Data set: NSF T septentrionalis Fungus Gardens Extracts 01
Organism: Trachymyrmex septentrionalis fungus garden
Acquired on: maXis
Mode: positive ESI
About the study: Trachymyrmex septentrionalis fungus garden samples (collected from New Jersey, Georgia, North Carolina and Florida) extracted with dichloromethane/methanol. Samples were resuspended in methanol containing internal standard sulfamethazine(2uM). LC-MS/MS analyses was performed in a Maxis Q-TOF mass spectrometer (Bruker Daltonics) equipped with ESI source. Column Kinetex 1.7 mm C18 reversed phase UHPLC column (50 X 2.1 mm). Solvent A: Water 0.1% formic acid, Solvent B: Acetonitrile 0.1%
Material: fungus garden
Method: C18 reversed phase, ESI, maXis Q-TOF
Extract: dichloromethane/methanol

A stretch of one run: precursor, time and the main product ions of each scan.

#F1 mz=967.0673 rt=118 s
259.9402 <16>
372.3935 <12>
393.2310 <14>
560.8683 <10>
613.0559 <14>
752.9331 <10>
784.7009 <9>
814.1953 <16>
922.0131 <100>
923.0305 <28>

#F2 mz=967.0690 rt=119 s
259.9584 <21>
407.9377 <20>
459.9720 <20>
585.8628 <18>
626.8083 <12>
723.1394 <15>
781.9480 <14>
913.5342 <13>
922.0014 <100>
922.9987 <21>

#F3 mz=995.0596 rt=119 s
181.0469 <9>
644.9601 <9>
651.9498 <13>
709.8773 <12>
733.6929 <10>
902.0612 <10>
922.0147 <100>
923.0323 <29>
924.0050 <13>
989.7339 <12>

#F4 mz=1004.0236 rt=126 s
339.3960 <22>
481.4707 <11>
533.0082 <16>
543.2684 <11>
607.8110 <11>
628.7601 <10>
724.7217 <11>
922.0016 <17>
943.9976 <100>
945.0131 <46>

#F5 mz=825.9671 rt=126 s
506.0417 <6>
524.7647 <6>
567.5167 <4>
577.9932 <5>
591.8361 <5>
644.6200 <5>
693.9371 <6>
822.0167 <8>
823.0079 <6>
825.9740 <100>

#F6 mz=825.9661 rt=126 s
459.1649 <5>
516.8717 <5>
520.6984 <6>
520.8527 <6>
528.8476 <4>
648.9724 <6>
695.9410 <8>
822.0114 <11>
823.0142 <7>
825.9750 <100>

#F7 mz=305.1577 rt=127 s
204.2068 <10>
209.0153 <12>
236.9886 <9>
243.0683 <7>
250.0290 <11>
283.0492 <7>
285.2950 <12>
303.1404 <12>
305.1554 <100>

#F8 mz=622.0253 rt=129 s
246.8866 <12>
356.7994 <14>
375.0494 <13>
382.0008 <13>
475.9916 <16>
478.6834 <12>
480.8302 <12>
540.0038 <42>
540.9869 <12>
622.0292 <100>

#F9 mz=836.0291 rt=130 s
218.0605 <11>
257.9627 <14>
356.7751 <11>
481.8202 <11>
515.0066 <15>
543.0956 <13>
674.0927 <13>
775.0453 <13>
808.0062 <100>
836.0368 <85>

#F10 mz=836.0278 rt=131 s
277.2740 <18>
438.8840 <20>
503.7698 <15>
572.5378 <22>
588.0286 <16>
590.8099 <17>
675.9796 <18>
807.9959 <100>
808.9988 <53>
836.0372 <77>

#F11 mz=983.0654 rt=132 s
222.0829 <11>
259.9366 <12>
468.9975 <11>
514.8529 <11>
605.9672 <13>
750.8478 <12>
815.0089 <11>
922.0196 <100>
922.9996 <43>
943.9878 <46>

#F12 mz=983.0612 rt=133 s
215.0326 <11>
276.1019 <10>
337.1116 <11>
425.9799 <10>
452.2050 <10>
488.0168 <12>
922.0087 <100>
923.0469 <11>
943.9875 <22>
944.9868 <18>

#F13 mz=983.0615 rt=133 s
161.0256 <20>
338.3535 <25>
355.0845 <24>
439.9611 <20>
527.5037 <21>
752.1610 <16>
806.6917 <22>
922.0134 <100>
924.0453 <21>
943.9891 <63>

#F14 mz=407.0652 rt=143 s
190.9157 <9>
215.0256 <100>
224.9764 <15>
240.8604 <11>
254.0571 <13>
265.0962 <12>
268.9722 <9>
302.9917 <13>
346.9996 <9>
355.1069 <16>

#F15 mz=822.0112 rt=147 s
216.0681 <81>
272.0161 <72>
279.9983 <99>
418.3808 <71>
463.1133 <86>
504.7626 <100>
515.5606 <86>
524.9727 <84>
604.1009 <87>
612.7503 <79>

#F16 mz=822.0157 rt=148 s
208.8584 <25>
216.0604 <29>
433.8962 <18>
525.0104 <20>
528.9363 <16>
619.2219 <18>
660.7125 <25>
664.3295 <18>
689.9904 <21>
822.0271 <100>

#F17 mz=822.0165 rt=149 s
255.0970 <22>
447.9744 <39>
511.8514 <23>
553.9103 <20>
585.0123 <19>
618.9604 <27>
650.5093 <19>
689.0915 <18>
759.8472 <20>
822.0245 <100>

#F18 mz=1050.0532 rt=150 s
460.9550 <29>
464.1536 <18>
569.3951 <16>
725.9834 <22>
792.6621 <16>
922.0060 <100>
924.0214 <24>
977.9769 <17>
1005.9612 <36>
1013.9353 <16>

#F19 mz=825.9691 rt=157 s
279.0895 <6>
285.0433 <7>
305.9779 <8>
328.9104 <6>
409.1237 <8>
464.8503 <7>
519.1017 <7>
550.6520 <8>
822.0128 <18>
825.9672 <100>

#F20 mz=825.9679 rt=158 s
518.1190 <7>
597.5339 <8>
600.5953 <8>
660.8673 <7>
660.9434 <7>
677.1415 <9>
725.0213 <7>
773.1625 <8>
824.0096 <7>
825.9683 <100>

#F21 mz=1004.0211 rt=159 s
301.0684 <17>
462.9785 <13>
669.6890 <11>
685.4371 <11>
712.0900 <14>
743.0240 <12>
865.0460 <13>
873.0279 <13>
943.9946 <100>
944.9794 <12>

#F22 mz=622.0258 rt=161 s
185.9503 <8>
207.1572 <9>
263.9483 <9>
274.9294 <8>
408.1108 <8>
418.9821 <7>
442.5013 <8>
524.8444 <10>
540.0075 <13>
622.0239 <100>

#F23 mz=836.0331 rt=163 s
257.1234 <18>
483.1880 <15>
498.2131 <15>
523.9532 <15>
616.9034 <18>
639.9928 <15>
668.9901 <14>
807.9960 <82>
808.9750 <16>
836.0265 <100>

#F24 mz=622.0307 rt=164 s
255.2392 <10>
259.0764 <9>
315.0739 <9>
375.1237 <9>
386.4730 <10>
453.0509 <9>
479.5249 <9>
489.0143 <9>
540.0129 <11>
622.0247 <100>

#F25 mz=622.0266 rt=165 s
202.9773 <11>
292.1496 <10>
368.9537 <14>
371.2046 <10>
373.9522 <10>
477.9759 <10>
479.0840 <11>
540.0057 <25>
585.1989 <10>
622.0263 <100>

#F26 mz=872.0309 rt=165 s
387.1912 <14>
438.9871 <15>
518.1417 <16>
521.9615 <15>
535.8727 <13>
570.8523 <16>
676.9164 <13>
692.4422 <20>
706.2001 <13>
829.9875 <100>

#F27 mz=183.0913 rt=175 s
168.0634 <4>
183.0909 <100>

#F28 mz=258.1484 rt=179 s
181.0620 <5>
185.0953 <36>
195.0822 <39>
196.0868 <5>
197.0592 <7>
198.0681 <14>
213.0903 <100>
214.0967 <23>
215.0915 <5>
227.1355 <6>

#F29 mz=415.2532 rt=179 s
202.1060 <37>
203.1199 <18>
229.1197 <14>
255.0651 <100>
256.0628 <13>
264.9808 <19>
288.1161 <15>
309.0412 <12>
369.8689 <15>
400.1764 <13>

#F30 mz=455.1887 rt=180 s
230.0833 <12>
239.0897 <100>
256.1493 <12>
258.9862 <15>
265.0974 <15>
283.9590 <13>
286.1185 <13>
286.1497 <15>
291.0852 <12>
317.1196 <12>

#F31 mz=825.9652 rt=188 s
206.1541 <7>
346.2108 <7>
404.7122 <8>
461.9274 <8>
472.3617 <7>
561.7368 <6>
623.9426 <6>
630.6454 <6>
633.1464 <6>
825.9686 <100>

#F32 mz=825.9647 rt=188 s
339.2209 <13>
470.0183 <17>
527.0151 <12>
527.1794 <13>
538.4081 <17>
601.1743 <13>
688.0835 <13>
695.9358 <13>
806.3300 <12>
825.9584 <100>

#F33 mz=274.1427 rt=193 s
170.0713 <20>
185.0988 <28>
198.0777 <14>
199.0683 <12>
211.0507 <10>
213.0923 <100>
229.0755 <14>
241.0910 <11>
245.1746 <11>
258.0995 <21>

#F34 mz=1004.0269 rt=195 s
325.0081 <15>
437.9905 <20>
571.4966 <19>
632.9830 <16>
759.8552 <14>
803.0982 <14>
829.9946 <24>
943.9803 <100>
944.9786 <34>
1000.5383 <14>

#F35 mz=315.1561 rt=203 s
203.0618 <25>
218.1540 <100>
219.1005 <27>
233.0722 <40>
249.1148 <26>
271.1877 <31>
277.0989 <36>
287.1455 <26>
293.1404 <54>
310.1886 <25>

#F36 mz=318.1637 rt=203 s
188.0867 <9>
202.1117 <9>
217.1358 <11>
218.1512 <100>
241.1160 <14>
245.0433 <9>
257.0362 <9>
302.2188 <9>
316.1142 <15>
316.1550 <11>

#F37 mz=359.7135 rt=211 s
196.0821 <53>
202.1061 <100>
216.1207 <68>
217.1292 <50>
225.0854 <43>
255.0864 <43>
323.2200 <42>
337.2047 <53>
357.1820 <47>
358.1769 <40>

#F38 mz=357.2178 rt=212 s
189.0768 <14>
202.1091 <35>
205.1192 <17>
216.1225 <100>
227.1024 <19>
227.1463 <15>
250.9317 <15>
304.1550 <14>
321.0545 <14>
323.1801 <18>

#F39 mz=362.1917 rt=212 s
177.1233 <62>
225.0889 <84>
225.9808 <46>
257.1856 <56>
280.2361 <55>
281.1002 <51>
298.0840 <57>
303.1862 <100>
310.2041 <59>
346.9863 <63>

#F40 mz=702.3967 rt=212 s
225.0155 <11>
250.9533 <10>
263.1516 <12>
270.0482 <12>
304.1844 <10>
312.1910 <13>
486.1540 <11>
516.8146 <11>
556.0822 <11>
702.3967 <100>

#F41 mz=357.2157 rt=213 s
202.1063 <100>
216.1255 <85>
227.1404 <34>
230.0787 <19>
242.1400 <23>
286.0817 <17>
313.2077 <23>
324.2128 <23>
326.9765 <17>
341.2240 <20>

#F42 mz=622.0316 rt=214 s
214.1260 <13>
376.1914 <15>
388.1691 <17>
477.9955 <20>
509.1805 <15>
531.2181 <17>
540.0024 <21>
558.0240 <27>
607.3209 <13>
622.0239 <100>

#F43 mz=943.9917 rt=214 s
336.0470 <9>
391.9622 <12>
403.1349 <10>
424.0908 <10>
455.2140 <10>
516.4807 <11>
522.7626 <10>
546.9055 <9>
671.3108 <11>
943.9867 <100>

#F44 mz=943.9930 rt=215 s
287.0028 <10>
307.2328 <6>
390.9161 <8>
398.9817 <6>
424.4760 <9>
480.5053 <8>
615.9186 <9>
789.9979 <7>
906.4133 <8>
943.9929 <100>

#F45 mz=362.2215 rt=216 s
191.0485 <32>
213.0912 <74>
225.0594 <28>
225.0956 <82>
240.1392 <32>
257.1916 <100>
257.2160 <33>
263.1143 <37>
267.1755 <32>
344.1534 <29>

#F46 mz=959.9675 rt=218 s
359.9911 <21>
363.9915 <15>
376.1829 <16>
559.0308 <16>
680.1623 <16>
800.0973 <15>
885.2549 <17>
912.4791 <17>
956.9294 <15>
957.9878 <100>

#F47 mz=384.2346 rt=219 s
178.1187 <16>
183.1485 <39>
184.1495 <5>
205.1306 <100>
226.1429 <4>
242.1303 <4>
337.0208 <4>
367.2311 <6>
376.2248 <4>
382.2182 <5>

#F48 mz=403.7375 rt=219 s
177.1065 <72>
223.0882 <81>
240.1124 <97>
250.9530 <74>
293.1441 <81>
320.1436 <93>
332.1736 <78>
371.2430 <82>
372.1805 <100>
375.0382 <79>

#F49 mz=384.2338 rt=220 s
183.1472 <56>
184.0132 <4>
184.1525 <15>
205.1299 <100>
227.0714 <4>
256.1397 <4>
342.9424 <5>
349.2133 <7>
364.0864 <4>
376.2241 <4>

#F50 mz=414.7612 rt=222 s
195.1119 <91>
224.0761 <100>
225.0632 <83>
229.1563 <96>
269.1049 <87>
283.1839 <92>
301.1422 <97>
309.2139 <88>
321.0842 <78>
381.3136 <79>

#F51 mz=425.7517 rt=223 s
213.0913 <56>
225.0912 <100>
249.1214 <51>
281.1610 <37>
283.9854 <40>
284.1351 <39>
317.1132 <47>
331.1371 <42>
403.2231 <43>
409.2486 <39>

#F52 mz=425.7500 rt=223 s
212.0741 <81>
213.1005 <70>
223.1091 <68>
225.0890 <96>
241.0404 <80>
242.1217 <70>
305.1125 <79>
317.1194 <96>
325.1957 <100>
424.2342 <91>

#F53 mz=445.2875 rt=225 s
185.1014 <52>
216.1175 <56>
218.1008 <50>
226.1158 <45>
279.0269 <54>
284.1371 <68>
309.1115 <49>
365.1453 <62>
425.2129 <100>
435.1936 <47>

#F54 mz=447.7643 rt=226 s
211.1407 <40>
229.1590 <38>
258.0898 <60>
261.0120 <43>
302.1615 <75>
306.1462 <59>
391.1919 <39>
406.9668 <42>
425.2115 <100>
426.2367 <52>

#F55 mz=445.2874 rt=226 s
219.0229 <79>
220.1120 <83>
221.1369 <84>
235.0305 <93>
238.9919 <100>
239.1465 <91>
251.0912 <84>
305.1774 <91>
438.2124 <83>
442.7314 <87>

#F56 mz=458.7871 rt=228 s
243.0155 <79>
244.1766 <74>
254.9545 <77>
269.1437 <77>
304.0355 <97>
316.0663 <100>
337.9447 <78>
374.8863 <75>
425.7142 <90>
441.1233 <82>

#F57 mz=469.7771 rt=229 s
177.1080 <82>
181.0312 <68>
221.1334 <100>
252.9933 <77>
263.1296 <69>
305.1592 <93>
312.9613 <79>
341.1137 <73>
418.9693 <85>
447.2275 <69>

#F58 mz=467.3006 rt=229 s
208.1331 <96>
260.1175 <83>
269.0702 <74>
298.9137 <79>
306.1086 <100>
318.9599 <79>
359.1596 <98>
365.1520 <80>
431.9774 <75>
447.3895 <74>

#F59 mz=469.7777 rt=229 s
179.0872 <77>
192.1460 <73>
206.1540 <80>
265.1101 <100>
278.0338 <79>
307.0789 <74>
332.1758 <76>
395.2176 <79>
396.2281 <86>
408.2221 <89>

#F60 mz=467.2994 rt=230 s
262.1321 <100>
289.0092 <77>
299.9889 <58>
319.1819 <55>
325.0899 <82>
353.1781 <66>
389.0620 <66>
403.2265 <55>
461.2633 <63>
465.2531 <73>

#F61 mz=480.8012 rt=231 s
177.1121 <100>
219.1269 <33>
225.0878 <43>
235.1153 <30>
314.9416 <31>
343.1293 <50>
357.0184 <40>
359.9791 <35>
373.1175 <32>
375.1955 <38>

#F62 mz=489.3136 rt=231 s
219.1255 <76>
221.1358 <84>
243.1291 <90>
282.9712 <77>
287.1696 <77>
302.1718 <77>
348.1931 <76>
398.2426 <77>
479.2452 <100>
487.2233 <82>

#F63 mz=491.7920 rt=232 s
188.0868 <94>
209.1329 <99>
249.1738 <84>
334.9935 <79>
365.1275 <85>
367.1285 <91>
412.1175 <81>
425.2340 <98>
432.1993 <100>
473.1982 <95>

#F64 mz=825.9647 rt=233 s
184.9200 <9>
271.0954 <10>
444.2224 <10>
487.2424 <8>
635.0342 <9>
655.9977 <9>
719.2689 <11>
823.0181 <9>
823.9997 <9>
825.9667 <100>

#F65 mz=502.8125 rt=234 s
188.0925 <56>
302.9734 <53>
319.0624 <59>
377.2061 <59>
419.2166 <56>
423.3237 <55>
437.2423 <57>
467.2029 <100>
479.2398 <55>
501.2591 <53>

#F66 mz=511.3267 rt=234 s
177.1133 <93>
259.0717 <80>
263.1307 <79>
288.1537 <81>
349.1779 <85>
358.9724 <95>
374.1112 <98>
403.7101 <84>
437.2318 <100>
440.5240 <89>

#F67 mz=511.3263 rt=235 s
227.1267 <69>
248.0073 <71>
304.9451 <67>
355.0793 <78>
381.4712 <70>
424.4723 <100>
433.7027 <71>
443.2516 <70>
491.2592 <96>
509.2762 <68>

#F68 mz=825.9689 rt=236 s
283.0515 <10>
322.1510 <9>
477.1312 <10>
515.6061 <11>
530.1868 <9>
583.2100 <9>
713.2101 <9>
818.3134 <9>
822.0186 <24>
825.9759 <100>

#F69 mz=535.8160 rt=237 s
167.9988 <16>
211.1157 <14>
213.0898 <49>
305.0634 <15>
312.1933 <100>
313.2017 <40>
421.7449 <17>
463.1193 <14>
485.3239 <13>
523.2737 <19>

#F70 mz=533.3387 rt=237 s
213.0899 <36>
257.9725 <8>
312.1952 <100>
313.2026 <20>
356.0956 <9>
408.6668 <7>
451.4996 <7>
463.1180 <9>
472.6695 <8>
480.2435 <9>

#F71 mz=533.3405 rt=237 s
207.0756 <9>
213.0931 <34>
310.1396 <11>
312.1917 <100>
313.1993 <12>
368.9625 <9>
395.9714 <8>
453.2152 <9>
463.1212 <10>
478.2522 <9>

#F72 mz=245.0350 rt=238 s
182.0686 <55>
195.0776 <77>
213.0893 <100>
229.1019 <45>
235.0168 <90>

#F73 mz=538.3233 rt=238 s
257.1202 <65>
259.9624 <57>
312.1914 <88>
328.1973 <49>
334.1653 <52>
428.1656 <52>
466.8752 <54>
480.9846 <100>
535.2797 <79>
536.8083 <56>

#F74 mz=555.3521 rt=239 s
221.1384 <59>
308.8861 <70>
332.1842 <53>
357.1704 <64>
388.0570 <65>
440.2707 <52>
479.2535 <58>
537.0908 <100>
552.9958 <59>
553.2864 <76>

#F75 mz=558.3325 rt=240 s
236.1342 <93>
251.1513 <98>
284.0287 <98>
361.1492 <94>
385.8241 <84>
412.7010 <88>
416.9779 <100>
419.2309 <86>
436.2091 <86>
458.2195 <91>

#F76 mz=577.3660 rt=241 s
174.0683 <90>
221.1366 <66>
265.1588 <63>
337.2042 <63>
393.2240 <72>
395.9586 <100>
397.2474 <85>
402.8904 <62>
414.7990 <63>
563.2882 <65>

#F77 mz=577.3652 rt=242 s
177.1135 <94>
219.0451 <59>
221.1387 <96>
342.1521 <88>
375.1967 <100>
487.2157 <59>
540.1658 <58>
541.5872 <65>
553.9437 <70>
563.0375 <59>

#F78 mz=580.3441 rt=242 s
223.0946 <100>
269.0839 <76>
374.1386 <85>
436.4961 <84>
453.7727 <86>
462.1612 <83>
466.9705 <86>
489.0040 <87>
561.3179 <82>
578.2682 <81>

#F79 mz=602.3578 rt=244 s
243.1546 <73>
265.1593 <100>
279.0374 <78>
428.2393 <79>
443.1122 <85>
458.9921 <65>
479.2464 <82>
523.2662 <95>
568.2417 <74>
600.3369 <64>

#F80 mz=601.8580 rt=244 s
287.1422 <83>
309.1914 <82>
345.2069 <78>
392.1850 <100>
463.9393 <88>
476.3113 <93>
514.2543 <77>
584.2860 <82>
597.3207 <80>
600.2850 <83>

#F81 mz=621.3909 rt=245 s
177.1154 <100>
188.1027 <73>
242.0569 <56>
245.0873 <51>
286.1284 <59>
309.1991 <80>
336.0752 <59>
372.1845 <54>
404.0549 <57>
562.2517 <96>

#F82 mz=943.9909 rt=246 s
338.0549 <14>
442.4775 <21>
480.4728 <21>
529.4694 <14>
567.2441 <17>
646.4569 <14>
770.0034 <14>
823.8077 <14>
902.0265 <14>
943.9856 <100>

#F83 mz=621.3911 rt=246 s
211.1159 <64>
219.1182 <64>
283.1738 <100>
337.1115 <84>
406.9470 <82>
470.8588 <75>
505.7330 <67>
583.2473 <81>
586.9200 <68>
601.3235 <68>

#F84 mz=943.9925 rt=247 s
290.9754 <12>
393.2180 <10>
433.4733 <18>
450.7268 <10>
474.7071 <10>
480.4860 <15>
546.4147 <10>
887.7143 <13>
902.0099 <19>
943.9893 <100>

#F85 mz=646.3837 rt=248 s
188.1205 <100>
247.0205 <66>
313.1962 <67>
419.1620 <73>
439.2478 <80>
457.0542 <87>
479.2367 <96>
488.4764 <70>
506.2519 <81>
552.7351 <68>

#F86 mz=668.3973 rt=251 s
193.1336 <100>
279.1725 <74>
368.8853 <79>
425.0607 <67>
425.1842 <80>
478.9791 <66>
490.1651 <64>
503.3242 <71>
562.7180 <83>
665.2802 <72>

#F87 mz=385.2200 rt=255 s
191.0838 <16>
213.0901 <21>
225.0901 <68>
237.0900 <93>
238.0946 <24>
274.0967 <14>
313.1265 <69>
325.0549 <20>
331.1334 <81>
385.2193 <100>

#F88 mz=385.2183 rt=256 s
219.0796 <17>
225.0919 <62>
237.0903 <81>
291.0671 <14>
293.1504 <14>
313.1225 <65>
331.1347 <100>
332.1387 <43>
373.6924 <18>
385.2183 <49>

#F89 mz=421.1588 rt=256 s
182.0686 <15>
197.0961 <34>
198.0955 <9>
211.0693 <10>
225.0898 <100>
226.0928 <15>
270.0599 <42>
270.1451 <9>
271.0619 <10>
376.0964 <28>

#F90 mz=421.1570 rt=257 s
178.0521 <7>
197.0964 <39>
225.0898 <100>
226.0965 <12>
262.1399 <8>
270.0569 <48>
294.0001 <8>
376.0986 <13>
418.2553 <10>
419.1779 <8>

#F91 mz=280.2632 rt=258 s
186.8304 <19>
205.1164 <14>
215.0573 <20>
218.0733 <15>
219.0835 <14>
219.1135 <13>
262.9761 <13>
264.1697 <19>
272.9334 <14>
280.2627 <100>

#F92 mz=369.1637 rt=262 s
193.0761 <23>
206.1686 <23>
208.1096 <15>
224.0564 <21>
236.1041 <24>
252.0482 <35>
270.0589 <100>
271.0674 <24>
313.0244 <15>
324.1988 <15>

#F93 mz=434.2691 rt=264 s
197.1291 <44>
212.1444 <15>
218.1357 <16>
294.1769 <16>
296.1982 <70>
297.1968 <33>
367.2654 <26>
393.2553 <38>
395.2676 <100>
396.2801 <16>

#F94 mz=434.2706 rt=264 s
195.1088 <21>
247.8505 <16>
296.1913 <61>
334.1244 <17>
341.1759 <14>
342.1854 <14>
367.2708 <21>
393.2471 <32>
395.2661 <100>
396.2664 <39>

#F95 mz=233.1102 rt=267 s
189.1053 <2>
197.0903 <5>
198.9306 <5>
200.1489 <3>
203.0777 <3>
215.0807 <6>
218.0967 <3>
233.1107 <100>

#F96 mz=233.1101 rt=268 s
178.8759 <1>
190.0721 <1>
192.9942 <2>
216.0827 <1>
219.1091 <1>
233.1101 <100>

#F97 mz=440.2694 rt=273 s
209.1270 <100>
277.0804 <27>
284.1427 <21>
305.0908 <23>
308.2003 <98>
309.1957 <40>
380.2831 <22>
407.2673 <73>
407.3339 <26>
408.2718 <24>

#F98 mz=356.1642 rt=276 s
213.0908 <10>
217.0571 <14>
228.0915 <11>
244.1136 <11>
249.0503 <11>
271.1305 <14>
274.0894 <100>
275.0884 <15>
285.1870 <14>
341.2400 <12>

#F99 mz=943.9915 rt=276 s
268.9599 <14>
395.9870 <15>
402.9684 <13>
425.4749 <15>
444.1027 <14>
539.0946 <13>
627.5062 <15>
678.1013 <13>
902.0229 <15>
943.9932 <100>

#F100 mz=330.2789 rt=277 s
200.1051 <9>
207.1269 <8>
229.0567 <10>
232.1164 <12>
250.1207 <100>
251.1304 <11>
251.1831 <9>
252.0356 <8>
311.1952 <10>
314.2068 <8>
